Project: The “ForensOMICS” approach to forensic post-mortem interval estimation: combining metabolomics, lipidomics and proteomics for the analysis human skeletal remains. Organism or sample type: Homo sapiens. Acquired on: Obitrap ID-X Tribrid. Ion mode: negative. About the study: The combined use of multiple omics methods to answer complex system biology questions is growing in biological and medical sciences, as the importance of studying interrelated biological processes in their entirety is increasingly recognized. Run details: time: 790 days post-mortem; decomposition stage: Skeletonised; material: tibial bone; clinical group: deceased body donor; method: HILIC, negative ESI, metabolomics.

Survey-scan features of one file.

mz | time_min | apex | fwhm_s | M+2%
683.421 | 3.38 | 6.3e4 | 10 | -
592.295 | 3.38 | 5.8e4 | 4 | -
479.372 | 3.38 | 5.7e4 | 6 | -
411.268 | 3.38 | 4.6e4 | 6 | -
763.573 | 3.38 | 4.4e4 | 11 | -
805.620 | 3.38 | 4.4e4 | 6 | -
606.322 | 3.38 | 4.3e4 | 11 | 55
730.573 | 3.38 | 4.3e4 | 5 | 37
397.087 | 3.38 | 4.1e4 | 6 | -
369.083 | 3.38 | 4.1e4 | 13 | -
469.127 | 3.38 | 3.9e4 | 9 | -
447.346 | 3.38 | 3.8e4 | 6 | -
806.623 | 3.38 | 3.7e4 | 6 | -
465.168 | 3.38 | 3.6e4 | 5 | -
740.602 | 3.38 | 3.6e4 | 7 | -
753.156 | 3.38 | 3.2e4 | 7 | -
377.299 | 3.38 | 3.2e4 | 42 | -
463.326 | 3.38 | 3.2e4 | 10 | -
987.616 | 3.38 | 3.1e4 | 6 | -
451.175 | 3.38 | 3.1e4 | 5 | -
409.289 | 3.38 | 2.8e4 | 6 | -
698.483 | 3.38 | 2.7e4 | 11 | -
559.306 | 3.38 | 2.7e4 | 7 | -
501.145 | 3.38 | 2.6e4 | 8 | -
542.368 | 3.38 | 2.6e4 | 5 | -
859.499 | 3.38 | 2.5e4 | 2 | -
757.591 | 3.38 | 2.5e4 | 6 | -
623.473 | 3.38 | 2.5e4 | 4 | -
1033.620 | 3.38 | 2.5e4 | 4 | -
586.324 | 3.38 | 2.5e4 | 8 | -
586.357 | 3.38 | 2.2e4 | 6 | -
675.387 | 3.39 | 9.7e4 | 10 | 20
395.264 | 3.39 | 9.2e4 | 8 | -
511.174 | 3.39 | 9.2e4 | 9 | -
551.466 | 3.39 | 7.8e4 | 9 | -
439.282 | 3.39 | 7.4e4 | 6 | 52
729.623 | 3.39 | 7.4e4 | 5 | -
633.340 | 3.39 | 6.8e4 | 9 | -
438.287 | 3.39 | 6.7e4 | 5 | -
431.191 | 3.39 | 6.6e4 | 5 | -
484.325 | 3.39 | 5.6e4 | 11 | -
600.373 | 3.39 | 4.6e4 | 9 | -
845.705 | 3.39 | 4.4e4 | 5 | -
422.111 | 3.39 | 3.7e4 | 9 | -
583.213 | 3.39 | 3.4e4 | 7 | -
549.195 | 3.39 | 3.3e4 | 6 | -
625.260 | 3.39 | 3.1e4 | 6 | -
686.428 | 3.39 | 3.1e4 | 8 | -
644.380 | 3.39 | 2.9e4 | 8 | -
641.105 | 3.39 | 2.9e4 | 5 | -
713.472 | 3.39 | 2.4e4 | 8 | -
1050.611 | 3.39 | 2.4e4 | 4 | -
612.388 | 3.39 | 2.3e4 | 7 | -
849.661 | 3.39 | 2.1e4 | 6 | -
527.287 | 3.40 | 5.2e4 | 8 | -
636.529 | 3.40 | 5.0e4 | 5 | -
535.321 | 3.40 | 4.6e4 | 12 | -
561.301 | 3.40 | 4.5e4 | 8 | -
396.257 | 3.40 | 4.1e4 | 6 | -
499.354 | 3.40 | 3.1e4 | 5 | -
515.349 | 3.40 | 2.9e4 | 6 | -
527.379 | 3.40 | 2.7e4 | 5 | -
477.341 | 3.40 | 2.5e4 | 11 | -
526.805 | 3.40 | 2.4e4 | 9 | -
413.265 | 3.40 | 2.2e4 | 5 | -
685.169 | 3.41 | 3.8e4 | 7 | -
415.232 | 3.41 | 3.7e4 | 5 | -
641.552 | 3.41 | 2.9e4 | 8 | -
526.375 | 3.41 | 2.4e4 | 9 | -
409.203 | 3.42 | 4.9e4 | 5 | -
389.300 | 3.42 | 3.2e4 | 7 | -
390.901 | 3.42 | 2.1e4 | 20 | -
509.383 | 3.43 | 5.0e4 | 7 | -
427.352 | 3.43 | 4.0e4 | 5 | -
362.281 | 3.44 | 9.9e4 | 5 | 35
726.475 | 3.44 | 3.0e4 | 6 | -
421.316 | 3.44 | 2.3e4 | 8 | -
358.321 | 3.45 | 4.4e4 | 7 | -
471.309 | 3.45 | 4.4e4 | 4 | -
510.387 | 3.45 | 2.7e4 | 7 | -
528.164 | 3.45 | 2.2e4 | 18 | -
702.438 | 3.45 | 2.1e4 | 5 | -
772.374 | 3.46 | 8.2e4 | 12 | -
774.375 | 3.46 | 2.9e4 | 11 | -
604.459 | 3.46 | 2.7e4 | 6 | -
910.185 | 3.46 | 2.1e4 | 8 | -
593.549 | 3.46 | 2.1e4 | 6 | -
731.329 | 3.48 | 4.5e4 | 7 | -
898.611 | 3.48 | 3.9e4 | 4 | -
844.413 | 3.49 | 2.2e4 | 7 | -
401.923 | 3.50 | 3.2e4 | 45 | -
403.262 | 3.50 | 2.9e4 | 6 | -
387.095 | 3.51 | 5.3e4 | 7 | 30
797.162 | 3.51 | 2.6e4 | 4 | -
625.151 | 3.51 | 2.5e4 | 11 | -
963.744 | 3.52 | 2.5e4 | 7 | -
456.344 | 3.53 | 2.8e4 | 12 | -
466.243 | 3.56 | 5.7e4 | 5 | -
593.476 | 3.56 | 3.3e4 | 13 | -
896.182 | 3.57 | 2.6e4 | 5 | -
